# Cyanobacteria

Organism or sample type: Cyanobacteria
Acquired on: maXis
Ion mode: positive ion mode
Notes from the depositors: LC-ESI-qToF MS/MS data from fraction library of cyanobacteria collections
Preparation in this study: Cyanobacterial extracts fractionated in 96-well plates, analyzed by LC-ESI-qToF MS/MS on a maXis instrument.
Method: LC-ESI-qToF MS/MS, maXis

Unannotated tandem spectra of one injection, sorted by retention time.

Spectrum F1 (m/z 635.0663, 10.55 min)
- picco 226.949 int. 100
- picco 430.913 int. 73
- picco 362.924 int. 58
- picco 158.961 int. 40
- picco 498.902 int. 30
- picco 633.438 int. 27
- picco 633.416 int. 18
- picco 431.924 int. 17
- picco 294.939 int. 16
- picco 500.894 int. 16
- picco 393.678 int. 13
- picco 633.148 int. 11
- picco 565.492 int. 10
- picco 273.043 int. 10
- picco 467.520 int. 10
- picco 535.363 int. 10
- picco 432.844 int. 10
- picco 295.109 int. 9
- picco 430.305 int. 9
- picco 632.419 int. 9
- picco 301.143 int. 9
- picco 457.245 int. 9

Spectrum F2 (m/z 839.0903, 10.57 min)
- picco 226.948 int. 100
- picco 566.887 int. 39
- picco 430.911 int. 17
- picco 362.926 int. 16
- picco 504.435 int. 13
- picco 360.331 int. 13
- picco 634.878 int. 13
- picco 158.962 int. 12
- picco 770.859 int. 12
- picco 498.899 int. 12
- picco 499.922 int. 11
- picco 566.956 int. 10
- picco 567.887 int. 10
- picco 502.500 int. 10
- picco 837.559 int. 9
- picco 635.887 int. 9
- picco 227.950 int. 8
- picco 367.856 int. 8
- picco 489.933 int. 8
- picco 472.773 int. 8
- picco 502.435 int. 8
- picco 672.767 int. 8

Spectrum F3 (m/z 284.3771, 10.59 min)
- picco 216.920 int. 100
- picco 243.885 int. 92
- picco 175.112 int. 72
- picco 235.896 int. 67
- picco 221.887 int. 65
- picco 282.282 int. 65
- picco 220.916 int. 62
- picco 103.904 int. 59
- picco 202.825 int. 58
- picco 75.012 int. 54
- picco 219.987 int. 54
- picco 271.939 int. 54
- picco 98.116 int. 52
- picco 179.877 int. 52
- picco 181.104 int. 52
- picco 195.767 int. 52
- picco 205.065 int. 51
- picco 210.117 int. 48
- picco 192.871 int. 47
- picco 244.889 int. 47
- picco 276.921 int. 47
- picco 158.958 int. 46

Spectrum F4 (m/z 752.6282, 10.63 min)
- picco 709.376 int. 100
- picco 711.378 int. 51
- picco 413.263 int. 40
- picco 710.381 int. 30
- picco 712.377 int. 17
- picco 226.949 int. 15
- picco 749.522 int. 14
- picco 713.377 int. 13
- picco 414.263 int. 12
- picco 522.127 int. 10
- picco 693.101 int. 10
- picco 189.012 int. 10
- picco 376.285 int. 9
- picco 651.293 int. 9
- picco 713.431 int. 9
- picco 360.324 int. 9
- picco 320.854 int. 8
- picco 346.786 int. 8
- picco 400.913 int. 8
- picco 711.466 int. 8
- picco 180.109 int. 8
- picco 447.901 int. 8

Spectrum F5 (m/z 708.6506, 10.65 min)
- picco 158.963 int. 100
- picco 705.598 int. 79
- picco 436.991 int. 78
- picco 494.565 int. 77
- picco 551.322 int. 73
- picco 552.323 int. 73
- picco 320.917 int. 69
- picco 706.485 int. 68
- picco 466.527 int. 66
- picco 161.093 int. 62
- picco 375.946 int. 60
- picco 376.309 int. 56
- picco 555.330 int. 55
- picco 607.389 int. 55
- picco 247.133 int. 52
- picco 371.170 int. 52
- picco 298.854 int. 51
- picco 706.613 int. 51
- picco 706.343 int. 49
- picco 336.923 int. 48
- picco 541.992 int. 48
- picco 649.447 int. 48

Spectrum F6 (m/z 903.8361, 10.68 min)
- picco 226.951 int. 100
- picco 625.267 int. 21
- picco 702.866 int. 19
- picco 634.886 int. 18
- picco 538.250 int. 17
- picco 537.236 int. 17
- picco 607.263 int. 15
- picco 626.269 int. 14
- picco 770.858 int. 14
- picco 566.885 int. 13
- picco 565.237 int. 11
- picco 424.509 int. 10
- picco 437.200 int. 10
- picco 632.994 int. 10
- picco 158.966 int. 10
- picco 444.849 int. 10
- picco 150.090 int. 9
- picco 500.889 int. 9
- picco 515.240 int. 9
- picco 291.860 int. 9
- picco 491.212 int. 9
- picco 524.821 int. 9

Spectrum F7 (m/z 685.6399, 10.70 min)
- picco 150.088 int. 100
- picco 226.949 int. 94
- picco 158.959 int. 89
- picco 346.801 int. 57
- picco 454.365 int. 57
- picco 472.912 int. 57
- picco 122.093 int. 55
- picco 404.109 int. 55
- picco 430.901 int. 55
- picco 148.956 int. 52
- picco 183.057 int. 51
- picco 672.793 int. 50
- picco 243.076 int. 49
- picco 465.153 int. 49
- picco 320.860 int. 45
- picco 510.857 int. 45
- picco 603.149 int. 43
- picco 634.517 int. 43
- picco 466.756 int. 42
- picco 348.274 int. 41
- picco 669.174 int. 41
- picco 681.515 int. 41

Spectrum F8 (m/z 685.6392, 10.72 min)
- picco 244.079 int. 100
- picco 150.092 int. 94
- picco 352.910 int. 86
- picco 656.313 int. 77
- picco 430.217 int. 73
- picco 158.964 int. 67
- picco 616.774 int. 67
- picco 147.036 int. 66
- picco 302.225 int. 64
- picco 620.412 int. 64
- picco 151.951 int. 63
- picco 226.954 int. 59
- picco 397.340 int. 56
- picco 590.516 int. 56
- picco 160.074 int. 55
- picco 298.906 int. 55
- picco 379.986 int. 55
- picco 497.291 int. 55
- picco 519.353 int. 55
- picco 569.437 int. 53
- picco 641.443 int. 53
- picco 683.431 int. 52

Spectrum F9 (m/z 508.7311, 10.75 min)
- picco 441.290 int. 100
- picco 238.902 int. 72
- picco 158.961 int. 69
- picco 440.292 int. 57
- picco 471.799 int. 54
- picco 256.286 int. 50
- picco 442.294 int. 49
- picco 480.524 int. 47
- picco 89.125 int. 45
- picco 114.090 int. 45
- picco 403.228 int. 44
- picco 506.560 int. 44
- picco 281.905 int. 43
- picco 226.947 int. 42
- picco 254.877 int. 42
- picco 289.247 int. 42
- picco 328.213 int. 42
- picco 443.384 int. 42
- picco 472.729 int. 42
- picco 321.737 int. 41
- picco 453.791 int. 41
- picco 448.849 int. 40

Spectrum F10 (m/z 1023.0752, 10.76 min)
- picco 685.430 int. 100
- picco 686.443 int. 52
- picco 687.427 int. 17
- picco 226.952 int. 12
- picco 523.589 int. 11
- picco 840.866 int. 10
- picco 430.907 int. 10
- picco 687.554 int. 10
- picco 519.920 int. 9
- picco 960.769 int. 9
- picco 482.746 int. 9
- picco 782.744 int. 9
- picco 492.464 int. 9
- picco 939.545 int. 9
- picco 106.962 int. 8
- picco 358.336 int. 8
- picco 374.885 int. 8
- picco 877.565 int. 8
- picco 404.917 int. 8
- picco 475.780 int. 8
- picco 932.950 int. 8
- picco 360.309 int. 8

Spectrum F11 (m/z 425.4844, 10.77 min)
- picco 360.321 int. 100
- picco 425.486 int. 97
- picco 288.920 int. 67
- picco 343.204 int. 37
- picco 317.244 int. 34
- picco 381.699 int. 34
- picco 150.124 int. 32
- picco 282.273 int. 32
- picco 172.092 int. 31
- picco 359.245 int. 29
- picco 184.885 int. 28
- picco 310.832 int. 28
- picco 339.329 int. 28
- picco 378.862 int. 27
- picco 393.355 int. 27
- picco 406.742 int. 27
- picco 213.222 int. 26
- picco 242.921 int. 26
- picco 354.977 int. 26
- picco 377.206 int. 26
- picco 216.917 int. 25
- picco 137.835 int. 25

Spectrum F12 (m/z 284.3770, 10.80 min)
- picco 215.898 int. 100
- picco 245.924 int. 90
- picco 257.078 int. 90
- picco 90.977 int. 87
- picco 109.105 int. 87
- picco 265.267 int. 79
- picco 248.305 int. 77
- picco 147.087 int. 75
- picco 246.186 int. 75
- picco 175.010 int. 73
- picco 257.056 int. 73
- picco 266.275 int. 71
- picco 247.237 int. 69
- picco 268.309 int. 67

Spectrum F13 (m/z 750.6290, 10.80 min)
- picco 709.382 int. 100
- picco 711.379 int. 73
- picco 710.381 int. 53
- picco 686.434 int. 21
- picco 712.384 int. 21
- picco 158.962 int. 17
- picco 495.561 int. 16
- picco 693.355 int. 13
- picco 685.436 int. 11
- picco 707.382 int. 11
- picco 747.722 int. 11
- picco 250.915 int. 10
- picco 277.177 int. 10
- picco 521.270 int. 10
- picco 668.371 int. 10
- picco 160.085 int. 10
- picco 287.123 int. 10
- picco 362.929 int. 10
- picco 709.162 int. 10
- picco 230.932 int. 10
- picco 286.011 int. 9
- picco 430.919 int. 9

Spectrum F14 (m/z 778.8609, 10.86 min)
- picco 441.297 int. 100
- picco 226.951 int. 47
- picco 442.298 int. 45
- picco 158.964 int. 23
- picco 118.124 int. 10
- picco 306.891 int. 8
- picco 315.150 int. 8
- picco 330.728 int. 8
- picco 421.827 int. 8
- picco 440.272 int. 8
- picco 676.914 int. 8
- picco 775.923 int. 8
- picco 90.975 int. 8
- picco 362.926 int. 8
- picco 442.865 int. 8
- picco 577.871 int. 8
- picco 443.295 int. 7
- picco 685.427 int. 7
- picco 171.018 int. 7
- picco 378.897 int. 7
- picco 641.989 int. 7
- picco 486.266 int. 7

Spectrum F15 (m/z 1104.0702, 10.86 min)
- picco 685.432 int. 100
- picco 686.436 int. 61
- picco 441.296 int. 40
- picco 226.952 int. 19
- picco 687.443 int. 18
- picco 362.921 int. 18
- picco 158.961 int. 14
- picco 242.924 int. 11
- picco 443.310 int. 11
- picco 430.912 int. 11
- picco 760.823 int. 10
- picco 907.750 int. 9
- picco 769.323 int. 9
- picco 442.298 int. 9
- picco 424.899 int. 8
- picco 560.992 int. 8
- picco 1071.793 int. 8
- picco 294.933 int. 8
- picco 685.220 int. 8
- picco 1097.560 int. 8
- picco 906.835 int. 8
- picco 1013.630 int. 8

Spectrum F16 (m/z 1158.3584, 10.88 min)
- picco 494.566 int. 100
- picco 495.568 int. 65
- picco 226.948 int. 29
- picco 496.568 int. 11
- picco 879.942 int. 10
- picco 1154.867 int. 9
- picco 1153.716 int. 8
- picco 497.587 int. 8
- picco 227.951 int. 8
- picco 496.920 int. 7
- picco 1122.702 int. 7
- picco 569.520 int. 7
- picco 427.135 int. 7
- picco 1119.204 int. 7
- picco 342.873 int. 7
- picco 402.907 int. 7
- picco 702.849 int. 7
- picco 821.510 int. 7
- picco 694.736 int. 6
- picco 892.461 int. 6
- picco 923.774 int. 6
- picco 1095.296 int. 6

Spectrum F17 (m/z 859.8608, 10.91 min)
- picco 441.347 int. 100
- picco 442.348 int. 35
- picco 226.976 int. 23
- picco 443.345 int. 13
- picco 252.909 int. 13
- picco 522.656 int. 11
- picco 815.885 int. 9
- picco 201.161 int. 8
- picco 728.874 int. 8
- picco 578.841 int. 8
- picco 804.887 int. 8
- picco 388.889 int. 7
- picco 574.354 int. 7
- picco 158.983 int. 7
- picco 146.132 int. 7
- picco 686.506 int. 7
- picco 443.389 int. 7
- picco 171.025 int. 6
- picco 207.838 int. 6
- picco 815.487 int. 6
- picco 695.193 int. 6
- picco 769.937 int. 6

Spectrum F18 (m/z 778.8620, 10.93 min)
- picco 441.398 int. 100
- picco 227.000 int. 50
- picco 442.398 int. 36
- picco 159.002 int. 21
- picco 363.012 int. 14
- picco 315.225 int. 13
- picco 371.249 int. 13
- picco 685.593 int. 12
- picco 443.398 int. 11
- picco 118.153 int. 10
- picco 135.083 int. 10
- picco 122.119 int. 10
- picco 431.009 int. 10
- picco 388.874 int. 9
- picco 452.374 int. 9
- picco 359.263 int. 9
- picco 389.934 int. 8
- picco 242.973 int. 8
- picco 604.489 int. 8
- picco 646.140 int. 8
- picco 298.197 int. 8
- picco 567.016 int. 8

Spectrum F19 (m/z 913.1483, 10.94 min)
- picco 494.676 int. 100
- picco 495.676 int. 29
- picco 226.999 int. 23
- picco 909.741 int. 23
- picco 158.999 int. 19
- picco 552.396 int. 15
- picco 581.346 int. 15
- picco 551.395 int. 14
- picco 66.090 int. 12
- picco 337.004 int. 11
- picco 557.353 int. 11
- picco 533.911 int. 11
- picco 639.431 int. 10
- picco 244.231 int. 10
- picco 210.085 int. 10
- picco 478.332 int. 10
- picco 893.041 int. 10
- picco 363.005 int. 9
- picco 364.112 int. 9
- picco 792.521 int. 9
- picco 822.978 int. 9
- picco 357.774 int. 9

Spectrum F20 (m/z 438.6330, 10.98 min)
- picco 214.832 int. 100
- picco 352.670 int. 91
- picco 155.058 int. 89
- picco 389.715 int. 85
- picco 369.017 int. 80
- picco 357.158 int. 76
- picco 238.948 int. 74
- picco 226.951 int. 72
- picco 375.151 int. 70
- picco 353.171 int. 67
- picco 359.003 int. 67
- picco 158.963 int. 65
- picco 291.693 int. 65
- picco 309.160 int. 65
- picco 315.150 int. 61

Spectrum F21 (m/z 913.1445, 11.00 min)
- picco 226.975 int. 100
- picco 551.327 int. 75
- picco 910.656 int. 64
- picco 552.332 int. 37
- picco 588.333 int. 27
- picco 812.857 int. 26
- picco 909.649 int. 26
- picco 639.355 int. 25
- picco 537.277 int. 23
- picco 432.958 int. 22
- picco 676.946 int. 21
- picco 200.978 int. 21
- picco 631.316 int. 21
- picco 587.327 int. 19
- picco 632.306 int. 19
- picco 830.655 int. 19
- picco 216.947 int. 18
- picco 293.018 int. 18
- picco 493.522 int. 18
- picco 517.308 int. 18
- picco 551.411 int. 18
- picco 778.930 int. 18

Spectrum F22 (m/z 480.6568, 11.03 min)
- picco 480.655 int. 100
- picco 441.393 int. 96
- picco 442.397 int. 58
- picco 256.316 int. 22
- picco 443.399 int. 19
- picco 277.023 int. 9
- picco 315.233 int. 8
- picco 228.277 int. 8
- picco 478.382 int. 7
- picco 330.671 int. 6
- picco 440.395 int. 6
- picco 458.693 int. 6
- picco 239.284 int. 6
- picco 396.341 int. 6
- picco 259.146 int. 6

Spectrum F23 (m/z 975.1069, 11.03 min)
- picco 227.000 int. 100
- picco 363.002 int. 31
- picco 158.998 int. 25
- picco 494.675 int. 20
- picco 495.681 int. 20
- picco 431.004 int. 19
- picco 441.392 int. 15
- picco 703.021 int. 14
- picco 771.021 int. 13
- picco 513.606 int. 11
- picco 354.309 int. 11
- picco 839.013 int. 11
- picco 593.345 int. 10
- picco 242.978 int. 10
- picco 442.392 int. 10
- picco 660.949 int. 10
- picco 663.352 int. 10
- picco 143.856 int. 9
- picco 442.507 int. 9
- picco 567.030 int. 9
- picco 812.120 int. 9
- picco 537.350 int. 9

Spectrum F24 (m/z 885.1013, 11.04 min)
- picco 609.404 int. 100
- picco 591.387 int. 45
- picco 610.407 int. 36
- picco 608.396 int. 22
- picco 549.369 int. 22
- picco 531.356 int. 19
- picco 226.999 int. 17
- picco 592.387 int. 14
- picco 550.372 int. 12
- picco 612.408 int. 7
- picco 559.359 int. 7
- picco 565.398 int. 6
- picco 560.354 int. 6
- picco 548.366 int. 6
- picco 611.412 int. 6
- picco 532.358 int. 6
- picco 486.334 int. 5
- picco 439.860 int. 5
- picco 591.969 int. 5
- picco 363.007 int. 5
- picco 577.381 int. 5
- picco 242.975 int. 5

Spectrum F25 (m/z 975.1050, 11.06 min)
- picco 227.000 int. 100
- picco 494.675 int. 48
- picco 495.681 int. 40
- picco 839.025 int. 27
- picco 363.007 int. 26
- picco 567.026 int. 23
- picco 441.396 int. 21
- picco 703.020 int. 20
- picco 431.005 int. 20
- picco 771.022 int. 14
- picco 442.428 int. 13
- picco 932.954 int. 13
- picco 560.651 int. 12
- picco 424.059 int. 11
- picco 159.004 int. 11
- picco 840.080 int. 11
- picco 745.011 int. 10
- picco 434.459 int. 10
- picco 532.209 int. 10
- picco 593.342 int. 10
- picco 859.927 int. 10
- picco 150.119 int. 9

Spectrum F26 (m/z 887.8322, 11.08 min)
- picco 609.405 int. 100
- picco 591.390 int. 34
- picco 549.369 int. 32
- picco 610.411 int. 29
- picco 608.400 int. 23
- picco 592.396 int. 18
- picco 559.353 int. 14
- picco 531.350 int. 13
- picco 550.376 int. 11
- picco 536.361 int. 10
- picco 227.001 int. 9
- picco 537.357 int. 9
- picco 611.411 int. 7
- picco 503.358 int. 7
- picco 551.385 int. 6
- picco 869.775 int. 5
- picco 431.003 int. 5
- picco 560.352 int. 5
- picco 594.452 int. 5
- picco 565.406 int. 4
- picco 295.004 int. 4
- picco 548.373 int. 4

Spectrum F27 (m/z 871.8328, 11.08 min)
- picco 593.405 int. 100
- picco 227.000 int. 98
- picco 533.373 int. 90
- picco 594.410 int. 86
- picco 592.397 int. 77
- picco 567.010 int. 36
- picco 457.371 int. 35
- picco 441.394 int. 31
- picco 534.376 int. 25
- picco 431.006 int. 21
- picco 455.412 int. 18
- picco 363.010 int. 18
- picco 869.911 int. 18
- picco 535.377 int. 17
- picco 595.417 int. 15
- picco 457.441 int. 14
- picco 561.357 int. 14
- picco 461.335 int. 13
- picco 849.510 int. 13
- picco 409.004 int. 13
- picco 662.989 int. 12
- picco 492.478 int. 12

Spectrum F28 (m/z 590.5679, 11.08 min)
- picco 298.183 int. 100
- picco 259.224 int. 36
- picco 300.182 int. 34
- picco 299.185 int. 22
- picco 491.402 int. 20
- picco 256.181 int. 17
- picco 254.188 int. 16
- picco 253.174 int. 16
- picco 164.140 int. 15
- picco 590.573 int. 14
- picco 489.408 int. 12
- picco 356.287 int. 11
- picco 320.933 int. 11
- picco 490.401 int. 11
- picco 490.432 int. 10
- picco 260.227 int. 10
- picco 184.927 int. 9
- picco 258.214 int. 9
- picco 488.397 int. 9
- picco 403.357 int. 9
- picco 252.927 int. 9
- picco 109.123 int. 9

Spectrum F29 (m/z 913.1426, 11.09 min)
- picco 494.673 int. 100
- picco 495.677 int. 30
- picco 496.682 int. 22
- picco 551.384 int. 13
- picco 910.752 int. 11
- picco 441.393 int. 10
- picco 226.997 int. 9
- picco 909.754 int. 8
- picco 581.346 int. 8
- picco 613.394 int. 7
- picco 555.351 int. 7
- picco 632.401 int. 7
- picco 158.999 int. 6
- picco 494.576 int. 6
- picco 587.410 int. 6
- picco 552.391 int. 5
- picco 442.399 int. 5
- picco 493.568 int. 5
- picco 909.834 int. 5
- picco 639.425 int. 5
- picco 297.018 int. 4
- picco 582.348 int. 4

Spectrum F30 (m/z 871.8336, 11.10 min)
- picco 593.337 int. 100
- picco 592.330 int. 67
- picco 594.342 int. 62
- picco 533.315 int. 57
- picco 226.974 int. 39
- picco 458.329 int. 24
- picco 430.961 int. 21
- picco 362.962 int. 19
- picco 498.952 int. 18
- picco 294.975 int. 17
- picco 457.320 int. 17
- picco 459.270 int. 15
- picco 158.978 int. 15
- picco 566.957 int. 14
- picco 534.315 int. 14
- picco 213.133 int. 12
- picco 535.319 int. 11
- picco 515.310 int. 10
- picco 252.904 int. 10
- picco 295.009 int. 10
- picco 316.727 int. 10
- picco 226.817 int. 10
